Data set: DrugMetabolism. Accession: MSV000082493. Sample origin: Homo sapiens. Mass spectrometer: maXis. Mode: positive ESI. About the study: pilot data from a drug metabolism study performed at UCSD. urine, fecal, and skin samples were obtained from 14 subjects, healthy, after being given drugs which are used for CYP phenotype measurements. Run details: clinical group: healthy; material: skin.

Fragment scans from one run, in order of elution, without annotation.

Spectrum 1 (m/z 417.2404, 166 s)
89.055 96; 133.083 100; 144.074 71; 166.089 81; 177.108 62;
188.105 63; 199.120 21; 210.116 25; 221.138 38; 245.070 16;
263.079 38; 415.104 30; 415.164 46; 417.237 33

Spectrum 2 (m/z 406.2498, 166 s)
80.052 10; 87.039 15; 89.057 36; 102.063 20; 111.071 13;
124.081 9; 133.083 100; 146.090 13; 155.099 35; 175.097 10;
177.112 53; 199.124 18; 221.140 17; 241.123 12

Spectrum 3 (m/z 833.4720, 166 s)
125.059 4; 177.092 3; 181.049 8; 313.089 5; 343.103 4;
380.219 4; 427.729 3; 499.196 4; 501.285 4; 581.340 4;
591.227 3; 831.237 20; 831.470 4; 833.473 100

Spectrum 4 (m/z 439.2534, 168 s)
89.054 94; 124.079 18; 133.083 68; 144.075 100; 155.098 18;
166.088 46; 177.110 30; 188.102 58; 210.116 33; 221.136 17;
232.126 17; 428.267 17; 437.244 43; 439.249 38

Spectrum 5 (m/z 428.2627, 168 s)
80.048 30; 89.054 92; 102.063 29; 133.082 100; 134.086 13;
146.089 12; 155.098 33; 177.110 60; 178.115 10; 181.050 12;
186.119 12; 199.122 26; 243.148 11; 426.256 21

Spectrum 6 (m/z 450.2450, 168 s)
89.055 8; 125.056 2; 144.075 4; 166.086 3; 177.109 7;
210.115 5; 232.131 3; 339.178 2; 372.183 2; 439.250 3;
447.242 3; 447.741 6; 448.241 3; 450.245 100

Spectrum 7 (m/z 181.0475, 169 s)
95.083 4; 131.965 4; 135.071 4; 139.073 6; 142.018 4;
143.029 7; 151.080 4; 153.052 5; 156.040 5; 159.067 5;
159.965 4; 161.076 5; 169.056 4; 181.048 100

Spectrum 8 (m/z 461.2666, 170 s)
89.055 100; 133.082 46; 134.089 11; 144.073 58; 155.095 17;
166.087 54; 175.092 12; 177.109 56; 188.102 62; 210.116 29;
225.148 14; 232.127 28; 233.079 15; 283.177 13

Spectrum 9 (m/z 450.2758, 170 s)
89.055 65; 102.065 21; 124.076 39; 133.083 100; 134.089 12;
155.097 38; 177.110 30; 199.125 24; 221.138 15; 233.077 14;
243.149 17; 267.152 11; 293.120 14; 448.226 11

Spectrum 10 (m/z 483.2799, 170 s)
89.055 100; 133.082 86; 144.074 59; 155.096 13; 166.087 39;
177.111 42; 188.102 46; 199.124 20; 210.117 26; 221.134 25;
232.129 21; 480.239 14; 481.241 25; 481.279 27

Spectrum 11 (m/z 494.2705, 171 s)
89.054 6; 144.071 3; 151.039 6; 166.087 5; 169.048 2;
185.077 4; 210.115 3; 283.149 3; 313.092 3; 483.277 3;
491.264 11; 491.764 9; 492.276 3; 494.271 100

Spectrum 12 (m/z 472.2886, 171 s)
89.055 90; 102.062 21; 124.077 24; 133.083 100; 142.089 12;
146.091 16; 155.096 42; 177.110 79; 199.124 44; 221.138 14;
283.180 11; 469.263 18; 469.739 13; 470.273 26

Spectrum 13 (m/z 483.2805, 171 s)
89.054 100; 133.082 79; 144.075 49; 155.097 27; 166.089 89;
177.110 82; 188.100 50; 210.114 61; 221.138 18; 222.139 15;
232.138 18; 243.154 16; 481.211 26; 481.250 36

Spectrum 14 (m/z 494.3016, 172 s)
89.056 65; 124.078 19; 133.083 100; 155.098 36; 177.110 63;
199.123 18; 221.136 19; 267.049 26; 281.138 14; 283.152 35;
285.021 19; 285.063 28; 301.095 19; 303.028 56

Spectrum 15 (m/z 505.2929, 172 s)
89.055 31; 133.081 25; 166.089 23; 177.109 15; 188.103 16;
230.072 14; 233.076 15; 267.050 21; 285.063 24; 295.048 100;
295.186 19; 296.049 25; 313.061 76; 459.134 21

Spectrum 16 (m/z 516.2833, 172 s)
119.082 7; 127.034 8; 133.084 9; 135.113 18; 137.094 8;
145.047 14; 175.151 9; 191.143 11; 193.156 23; 211.169 59;
212.171 11; 307.152 9; 505.292 8; 516.284 100

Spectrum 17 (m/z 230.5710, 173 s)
105.029 100; 106.033 6; 137.009 4; 145.014 9; 149.056 22;
150.061 13; 160.990 11; 163.025 15; 178.999 27; 181.039 9;
197.011 30; 207.053 16; 215.021 52; 225.064 13

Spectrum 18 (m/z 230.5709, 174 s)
105.029 100; 106.035 8; 149.057 25; 150.060 9; 151.061 6;
160.988 12; 163.025 15; 179.000 20; 181.038 6; 197.010 28;
207.052 20; 215.021 28; 216.024 4; 225.063 8

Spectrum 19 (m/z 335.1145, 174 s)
105.030 5; 160.989 4; 207.055 3; 215.021 3; 230.070 100;
231.071 5; 232.065 2; 267.054 2; 285.063 5

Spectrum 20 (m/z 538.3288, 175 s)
87.038 18; 89.054 100; 90.057 19; 124.076 37; 133.082 90;
155.097 56; 177.108 79; 199.124 14; 221.137 34; 230.068 27;
233.078 18; 281.136 18; 535.302 22; 535.774 16

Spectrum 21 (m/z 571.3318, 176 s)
89.055 98; 133.082 100; 144.074 44; 166.088 39; 177.110 77;
188.102 75; 210.116 71; 221.136 56; 232.130 45; 243.152 22;
365.137 63; 568.305 28; 569.322 23; 571.331 35

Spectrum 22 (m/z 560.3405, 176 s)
89.053 77; 102.062 23; 133.083 100; 155.097 13; 177.113 73;
199.124 35; 221.138 54; 243.139 14; 251.161 17; 337.105 61;
338.109 17; 349.156 16; 351.176 51; 351.217 18

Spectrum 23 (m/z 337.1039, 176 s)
123.014 1; 168.068 1; 181.051 2; 205.117 1; 208.156 1;
222.081 1; 230.070 1; 320.188 1; 335.183 32; 337.104 100

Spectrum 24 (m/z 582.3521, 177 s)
87.037 15; 89.054 51; 124.076 36; 133.082 100; 146.088 16;
155.096 39; 177.109 68; 199.123 26; 221.134 29; 243.150 17;
267.155 24; 337.103 29; 579.311 38; 580.348 15

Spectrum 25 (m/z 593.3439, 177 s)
89.055 100; 133.083 88; 144.074 26; 166.088 45; 177.110 74;
188.098 29; 210.112 61; 221.141 26; 232.128 21; 335.182 19;
337.109 20; 365.131 18; 591.314 28; 593.343 29

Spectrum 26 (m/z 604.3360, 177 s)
89.057 2; 133.083 4; 166.091 3; 276.154 3; 335.186 3;
337.096 3; 365.129 3; 385.115 2; 593.344 8; 601.328 7;
601.819 5; 601.862 7; 602.345 4; 604.336 100

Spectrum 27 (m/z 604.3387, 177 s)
87.038 7; 89.054 18; 102.062 5; 133.083 34; 166.087 5;
177.111 32; 199.122 12; 221.138 7; 243.154 7; 593.342 9;
601.326 11; 601.858 9; 602.353 14; 604.338 100

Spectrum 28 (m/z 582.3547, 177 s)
89.055 36; 124.078 30; 133.082 100; 155.100 20; 177.111 65;
199.127 22; 221.139 27; 243.150 19; 265.161 22; 267.156 24;
337.109 39; 579.285 20; 579.326 19; 580.326 16

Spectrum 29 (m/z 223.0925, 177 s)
105.025 8; 120.051 4; 123.074 4; 138.056 4; 146.045 5;
170.932 5; 178.998 7; 181.067 5; 191.055 5; 205.079 5;
205.125 13; 210.060 5; 221.073 4; 223.092 100

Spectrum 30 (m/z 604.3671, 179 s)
89.054 66; 133.083 100; 155.102 55; 177.110 69; 199.125 28;
221.140 59; 265.162 44; 277.104 76; 291.159 30; 337.104 34;
349.201 28; 350.159 30; 351.179 34; 365.137 31

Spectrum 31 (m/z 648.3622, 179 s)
89.055 9; 131.068 4; 133.081 18; 146.095 4; 177.108 10;
188.104 4; 199.120 6; 221.137 11; 335.182 4; 337.105 53;
338.105 8; 645.886 9; 646.386 6; 648.362 100

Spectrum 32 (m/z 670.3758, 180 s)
83.044 7; 89.052 6; 133.083 10; 177.102 7; 181.046 12;
221.135 5; 232.124 4; 254.143 6; 275.155 4; 325.200 7;
667.345 8; 667.893 15; 668.398 19; 670.374 100

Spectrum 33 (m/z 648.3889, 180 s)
89.055 17; 90.057 6; 133.081 18; 155.090 8; 166.084 9;
177.110 10; 199.120 12; 221.139 10; 335.182 11; 337.107 100;
338.110 9; 361.205 6; 645.340 8; 645.886 10

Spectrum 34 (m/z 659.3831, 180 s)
89.055 15; 107.043 12; 121.095 12; 133.084 27; 181.049 100;
199.060 30; 210.115 25; 225.085 12; 343.107 31; 349.170 18;
533.304 12; 656.338 20; 656.859 15; 657.377 13

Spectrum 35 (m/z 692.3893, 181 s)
131.078 7; 165.088 6; 177.107 10; 199.122 7; 337.105 7;
351.212 7; 353.220 8; 365.142 7; 381.187 7; 381.218 7;
689.376 9; 689.898 22; 690.408 10; 692.387 100

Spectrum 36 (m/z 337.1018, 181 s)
141.091 1; 150.098 1; 153.091 1; 177.086 1; 177.945 1;
195.135 1; 198.145 1; 224.174 1; 240.138 1; 243.150 1;
318.166 1; 335.154 4; 335.183 7; 337.104 100

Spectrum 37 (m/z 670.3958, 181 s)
89.057 44; 131.083 39; 165.081 40; 177.114 100; 185.130 34;
221.147 39; 269.111 40; 271.167 47; 317.183 36; 384.724 35;
391.199 38; 525.165 33; 667.888 58; 668.387 41

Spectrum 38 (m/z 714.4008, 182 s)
133.084 19; 177.115 18; 201.126 10; 221.140 8; 281.168 9;
322.710 8; 353.156 11; 365.189 11; 367.210 8; 510.304 10;
711.388 8; 711.920 15; 712.415 14; 714.403 100

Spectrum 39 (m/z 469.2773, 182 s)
89.055 37; 124.079 15; 133.083 15; 144.074 11; 166.089 20;
177.112 11; 188.104 17; 210.116 21; 232.130 15; 370.117 11;
449.227 11; 466.280 16; 467.191 16; 467.264 100

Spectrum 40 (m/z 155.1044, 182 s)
85.022 7; 93.066 10; 95.037 3; 95.081 50; 99.076 12;
101.055 8; 109.096 30; 110.102 4; 113.058 5; 119.081 7;
122.045 2; 127.107 6; 137.092 31; 155.104 100

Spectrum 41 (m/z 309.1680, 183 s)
109.096 6; 137.098 6; 145.101 5; 155.104 6; 163.073 5;
165.058 5; 201.099 7; 231.061 7; 245.032 5; 286.070 5;
291.180 5; 307.148 10; 307.220 6; 309.169 100

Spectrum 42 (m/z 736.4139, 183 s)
123.076 18; 177.090 16; 191.082 13; 195.101 14; 227.132 13;
365.136 14; 377.200 15; 407.210 26; 423.237 16; 431.185 14;
436.255 17; 733.921 23; 734.430 15; 736.410 100

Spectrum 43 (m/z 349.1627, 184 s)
95.083 3; 128.101 4; 149.058 5; 157.006 3; 189.099 4;
209.032 4; 215.084 3; 235.097 5; 236.103 3; 241.038 5;
250.170 3; 331.192 3; 347.184 15; 349.162 100

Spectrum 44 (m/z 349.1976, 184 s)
121.097 3; 123.062 2; 149.056 3; 209.166 2; 211.100 2;
211.130 5; 218.115 3; 233.113 2; 303.059 2; 331.138 2;
338.654 2; 347.141 8; 347.185 6; 349.199 100

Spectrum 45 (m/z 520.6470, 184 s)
89.054 77; 102.063 24; 124.078 34; 133.082 100; 147.116 15;
177.110 39; 188.107 26; 210.115 14; 263.126 14; 285.120 14;
337.118 14; 349.199 19; 407.201 16; 518.276 30

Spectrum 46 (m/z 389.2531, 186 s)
163.065 2; 169.117 3; 233.080 3; 258.115 2; 273.108 2;
278.098 3; 305.084 2; 307.106 2; 334.167 2; 336.256 2;
387.139 2; 387.176 3; 387.276 3; 389.252 100

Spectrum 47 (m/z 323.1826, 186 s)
123.040 8; 217.860 8; 237.089 17; 247.136 13; 249.144 12;
263.184 10; 265.087 10; 268.035 8; 269.087 7; 284.710 8;
285.145 8; 321.125 8; 321.168 46; 323.182 100

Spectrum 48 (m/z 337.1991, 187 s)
95.043 1; 165.018 1; 168.095 2; 177.094 2; 217.126 2;
219.100 2; 249.056 1; 259.104 1; 291.163 1; 303.195 2;
321.210 2; 335.180 15; 335.217 4; 337.199 100

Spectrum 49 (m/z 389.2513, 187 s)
76.044 3; 125.093 4; 153.038 3; 195.108 3; 200.164 3;
205.159 4; 291.175 3; 317.153 3; 333.203 3; 343.109 4;
375.214 3; 387.173 7; 387.213 6; 389.252 100

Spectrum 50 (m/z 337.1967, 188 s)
81.079 1; 95.045 2; 179.106 2; 202.119 1; 227.078 1;
230.068 2; 239.080 1; 245.187 1; 265.140 2; 294.140 1;
313.073 1; 317.141 1; 335.182 12; 337.199 100

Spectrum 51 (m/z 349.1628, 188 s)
123.038 4; 139.109 4; 173.116 3; 218.079 4; 233.079 4;
235.113 3; 245.151 4; 250.093 4; 261.102 3; 309.202 4;
347.103 3; 347.150 11; 347.183 15; 349.165 100

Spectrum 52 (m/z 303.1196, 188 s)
83.044 10; 83.090 10; 110.971 10; 130.122 10; 181.095 10;
195.132 10; 198.090 13; 215.026 13; 225.087 14; 231.113 13;
234.105 11; 280.072 10; 284.186 10; 303.119 100

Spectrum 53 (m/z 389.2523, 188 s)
145.102 10; 203.084 10; 203.141 15; 212.145 10; 213.110 9;
225.112 10; 240.039 8; 241.166 8; 261.993 8; 333.158 9;
371.190 8; 374.206 8; 387.242 17; 389.252 100

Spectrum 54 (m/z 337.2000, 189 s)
121.061 9; 143.105 5; 149.060 6; 155.103 6; 178.055 5;
202.117 5; 231.092 4; 245.022 4; 273.156 6; 319.231 4;
330.663 4; 335.181 37; 335.222 7; 337.196 100

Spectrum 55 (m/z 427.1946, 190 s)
185.107 10; 209.097 14; 246.081 10; 249.057 14; 255.126 10;
255.164 14; 270.050 10; 274.114 10; 399.134 11; 409.259 11;
425.215 71; 425.250 33; 425.307 19; 427.195 100

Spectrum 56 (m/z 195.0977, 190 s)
89.053 5; 105.030 5; 131.086 5; 135.113 6; 158.099 5;
165.054 4; 175.088 9; 177.092 10; 177.128 6; 195.099 100

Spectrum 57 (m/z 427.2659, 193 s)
171.141 4; 177.084 4; 211.132 4; 248.127 5; 249.105 5;
254.098 5; 271.145 6; 293.110 4; 351.214 11; 377.729 4;
381.226 4; 425.222 14; 425.290 5; 427.268 100

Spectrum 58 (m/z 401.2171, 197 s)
111.075 15; 129.088 16; 135.071 15; 149.053 25; 163.071 15;
213.104 14; 215.030 14; 227.130 32; 261.110 17; 358.245 14;
363.255 21; 383.223 18; 399.314 14; 401.218 100

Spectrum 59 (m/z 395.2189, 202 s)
85.034 40; 142.118 4; 149.058 12; 149.095 3; 185.128 52;
245.111 8; 258.100 6; 335.195 4; 357.250 4; 361.206 6;
375.258 3; 393.220 8; 393.267 4; 395.218 100

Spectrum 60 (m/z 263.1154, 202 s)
261.109 100; 263.115 23

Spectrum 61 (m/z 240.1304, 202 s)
105.029 20; 117.087 11; 123.041 2; 163.073 100; 164.076 8

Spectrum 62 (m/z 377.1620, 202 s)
197.081 6; 206.086 5; 258.101 100; 259.102 5; 295.085 3;
313.095 2

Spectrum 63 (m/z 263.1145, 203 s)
261.110 100; 263.115 26

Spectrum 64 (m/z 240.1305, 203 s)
105.029 20; 117.087 13; 123.040 2; 163.073 100; 164.076 9

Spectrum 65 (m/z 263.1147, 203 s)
261.109 100; 263.115 30

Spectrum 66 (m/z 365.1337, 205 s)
123.041 3; 143.109 3; 151.078 4; 154.059 3; 183.137 3;
195.179 3; 209.128 3; 232.029 3; 303.163 3; 305.171 3;
309.176 3; 363.181 4; 363.214 8; 365.137 100

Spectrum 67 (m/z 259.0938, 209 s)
259.094 100

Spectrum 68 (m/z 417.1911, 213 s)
175.110 4; 177.066 3; 177.087 4; 213.101 4; 233.081 4;
236.204 4; 245.137 8; 283.159 4; 353.258 3; 355.153 4;
387.209 6; 399.237 7; 415.212 10; 417.190 100

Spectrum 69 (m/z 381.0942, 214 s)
125.095 6; 215.063 3; 233.079 37; 252.116 3; 268.053 3;
295.156 4; 296.100 4; 311.145 3; 321.165 4; 345.198 3;
363.210 4; 379.163 4; 379.205 10; 381.095 100

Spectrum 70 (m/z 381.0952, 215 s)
99.041 7; 121.036 5; 141.087 6; 198.103 6; 199.146 7;
233.078 18; 247.124 6; 288.196 6; 302.159 7; 335.222 5;
363.250 7; 379.176 5; 379.215 16; 381.093 100

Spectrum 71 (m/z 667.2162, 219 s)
230.133 4; 337.106 47; 338.114 7; 350.182 4; 353.099 100;
354.098 15; 426.123 4; 609.248 5; 610.263 4; 664.361 4;
664.399 5; 665.330 5; 665.384 6; 665.437 12

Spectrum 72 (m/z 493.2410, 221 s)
153.083 4; 185.131 4; 221.153 5; 233.114 4; 304.146 4;
338.099 4; 362.200 4; 371.725 4; 377.189 4; 490.284 9;
490.342 5; 491.210 4; 491.273 17; 493.242 100

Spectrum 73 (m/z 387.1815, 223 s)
105.043 11; 105.066 100; 113.063 9; 121.063 18; 147.066 10;
171.100 12; 191.110 10; 229.146 13; 267.048 9; 275.165 13;
307.134 9; 385.193 13; 385.282 14; 387.183 27

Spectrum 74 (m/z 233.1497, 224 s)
94.060 14; 105.016 17; 113.096 8; 113.959 20; 159.049 14;
175.141 12; 182.051 10; 209.035 12; 219.116 11; 233.150 100

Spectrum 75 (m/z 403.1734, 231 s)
109.089 4; 121.090 3; 123.076 5; 227.155 4; 257.144 4;
261.133 4; 283.028 4; 301.193 5; 321.086 4; 385.205 5;
401.190 5; 401.230 11; 401.259 6; 403.173 100

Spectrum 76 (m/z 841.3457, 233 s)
221.132 2; 279.177 3; 339.192 1; 541.246 2; 601.261 2;
661.290 3; 662.279 2; 721.299 6; 722.314 3; 781.327 21;
782.336 7; 783.333 2; 839.317 2; 841.346 100

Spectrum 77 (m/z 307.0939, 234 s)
135.111 7; 137.054 4; 153.020 5; 180.073 5; 209.064 4;
209.197 4; 212.076 5; 221.116 7; 245.063 6; 248.992 5;
305.140 10; 305.170 15; 305.205 6; 307.094 100

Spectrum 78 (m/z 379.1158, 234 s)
111.113 2; 167.091 2; 185.165 2; 193.159 4; 248.133 2;
249.032 2; 268.091 2; 319.002 3; 341.088 2; 356.716 4;
361.181 2; 377.180 4; 377.239 5; 379.115 100

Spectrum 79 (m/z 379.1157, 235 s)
83.081 8; 133.102 6; 163.124 7; 215.129 6; 248.909 6;
265.141 14; 305.176 11; 342.164 7; 357.212 7; 363.238 9;
369.201 7; 377.191 12; 377.275 8; 379.113 100

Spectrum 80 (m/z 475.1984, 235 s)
117.084 19; 149.020 19; 149.056 100; 163.072 79; 182.073 12;
193.085 14; 275.125 14; 295.139 15; 355.160 17; 416.197 19;
473.215 18; 473.253 19; 473.287 22; 473.322 12

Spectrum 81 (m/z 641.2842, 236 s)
213.034 13; 215.125 16; 227.119 15; 331.159 16; 337.104 31;
337.205 17; 365.140 17; 406.735 18; 453.182 29; 471.201 13;
543.289 14; 623.338 21; 639.340 54; 641.285 100

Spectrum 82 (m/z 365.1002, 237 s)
152.988 3; 180.986 7; 181.047 3; 191.054 3; 199.000 7;
211.094 3; 232.066 2; 237.047 5; 255.060 7; 281.058 2;
311.123 3; 349.178 3; 363.248 5; 365.099 100

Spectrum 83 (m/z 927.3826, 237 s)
305.190 2; 365.214 3; 366.223 2; 509.214 2; 627.280 2;
687.298 2; 747.316 3; 807.356 4; 867.367 20; 868.363 9;
869.357 2; 889.530 2; 923.559 2; 927.380 100

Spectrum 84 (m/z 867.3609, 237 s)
181.124 4; 255.141 3; 365.211 6; 395.190 3; 425.226 3;
551.352 3; 627.297 3; 628.272 3; 687.298 3; 747.310 8;
807.346 14; 808.344 4; 865.425 3; 867.360 100

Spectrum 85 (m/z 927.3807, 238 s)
365.211 2; 437.210 1; 472.181 1; 507.235 1; 511.316 1;
567.259 1; 627.268 1; 747.332 2; 807.339 6; 808.346 2;
867.362 15; 868.363 5; 869.362 2; 927.382 100

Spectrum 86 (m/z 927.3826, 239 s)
305.188 1; 365.214 2; 366.213 1; 425.245 1; 567.254 1;
627.272 1; 668.312 1; 807.339 2; 808.335 2; 867.361 16;
868.359 5; 869.359 2; 870.390 1; 927.382 100

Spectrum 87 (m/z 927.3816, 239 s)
365.212 1; 371.231 1; 425.231 1; 523.229 1; 687.294 1;
747.308 2; 807.338 4; 808.347 2; 867.365 12; 868.354 4;
869.373 2; 923.447 1; 925.364 1; 927.382 100

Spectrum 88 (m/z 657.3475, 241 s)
189.108 22; 227.127 62; 228.128 24; 335.221 36; 397.223 45;
415.231 84; 416.236 32; 451.225 17; 469.241 100; 470.249 26;
622.333 17; 639.336 45; 640.335 29; 655.311 18

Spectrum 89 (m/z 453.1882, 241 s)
151.102 4; 186.103 4; 197.133 5; 199.111 4; 261.079 4;
261.122 4; 283.168 4; 293.228 4; 298.146 5; 386.200 4;
450.246 5; 451.266 18; 451.304 5; 453.191 100

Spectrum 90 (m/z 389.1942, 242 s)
119.047 2; 123.039 3; 149.059 3; 182.062 2; 208.097 2;
226.036 2; 231.174 3; 299.194 2; 319.101 3; 340.692 2;
345.185 3; 369.225 3; 387.249 6; 389.194 100

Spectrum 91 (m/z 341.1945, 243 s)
105.030 5; 123.115 4; 143.114 5; 163.072 38; 211.169 4;
283.154 4; 285.131 9; 297.209 4; 305.210 6; 317.184 10;
325.205 10; 339.110 9; 339.249 24; 341.194 100
